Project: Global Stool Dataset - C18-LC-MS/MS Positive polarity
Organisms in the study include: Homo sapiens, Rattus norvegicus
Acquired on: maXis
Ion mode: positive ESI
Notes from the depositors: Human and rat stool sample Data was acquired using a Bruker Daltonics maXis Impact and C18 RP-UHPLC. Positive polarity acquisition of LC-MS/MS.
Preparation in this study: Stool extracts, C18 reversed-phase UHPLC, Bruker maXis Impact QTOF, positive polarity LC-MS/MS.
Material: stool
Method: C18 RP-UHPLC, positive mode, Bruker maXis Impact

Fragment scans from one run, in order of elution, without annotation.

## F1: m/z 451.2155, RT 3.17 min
120.082 611
129.104 366
136.077 864
158.094 336
159.097 322
201.125 324
208.097 362
257.129 362
293.152 530
333.146 340
353.171 485
433.190 336
449.202 504
451.212 999

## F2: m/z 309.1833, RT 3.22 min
101.060 80
109.078 91
110.070 104
129.106 90
139.038 158
147.093 221
151.041 143
163.038 75
191.121 110
209.131 840
210.131 150
211.141 82
222.090 117
309.184 999

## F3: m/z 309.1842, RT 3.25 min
129.100 416
136.075 236
138.096 325
145.104 331
147.095 373
159.087 343
166.088 361
170.059 240
209.132 999
214.106 244
222.089 359
224.106 248
254.081 256
309.183 690

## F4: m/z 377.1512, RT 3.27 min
120.082 31
159.098 21
172.088 178
173.089 46
198.069 91
200.084 74
216.078 101
217.084 22
243.090 999
244.092 176
245.098 32
261.125 48
359.139 61
377.150 333

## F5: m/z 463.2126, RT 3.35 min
120.083 371
130.054 134
173.095 161
173.130 141
191.119 155
208.097 277
279.135 206
288.125 999
289.130 182
306.135 754
307.141 179
445.206 168
461.197 147
463.215 405

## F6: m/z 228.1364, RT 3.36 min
120.081 43
126.055 78
127.055 43
154.066 474
155.067 73
179.065 51
180.069 62
181.077 999
182.081 239
183.080 43
184.121 40
199.088 635
200.090 152
209.074 70

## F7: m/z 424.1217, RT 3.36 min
120.081 145
125.023 130
129.105 143
136.077 320
137.061 84
152.086 82
197.132 90
200.129 92
238.057 465
279.140 77
283.145 79
328.175 80
422.198 154
424.122 999

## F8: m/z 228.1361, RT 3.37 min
110.073 56
120.081 54
126.055 92
133.104 54
150.095 65
153.062 55
154.066 538
155.066 112
166.124 48
181.077 999
182.079 164
199.089 601
200.094 176
209.072 77

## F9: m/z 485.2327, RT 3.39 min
143.119 189
180.104 613
181.110 327
182.118 340
244.138 202
294.152 177
295.160 386
296.166 211
316.181 179
317.184 221
350.206 219
363.214 250
423.230 999
424.235 431

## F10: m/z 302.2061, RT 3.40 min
100.077 143
112.076 134
132.104 61
140.073 98
142.121 47
143.119 999
144.124 97
166.126 43
168.105 50
170.062 45
171.113 78
184.135 110
238.181 120
266.176 97

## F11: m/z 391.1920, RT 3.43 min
120.084 34
129.103 49
136.077 130
159.094 36
173.073 79
226.158 31
245.129 90
255.114 28
273.127 532
274.129 75
275.138 33
291.137 145
292.141 33
391.192 999

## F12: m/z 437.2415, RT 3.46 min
120.082 89
129.103 176
136.076 143
143.119 86
156.086 71
166.090 153
188.076 102
243.130 86
247.112 75
272.164 72
279.121 66
325.180 76
435.220 138
437.240 999
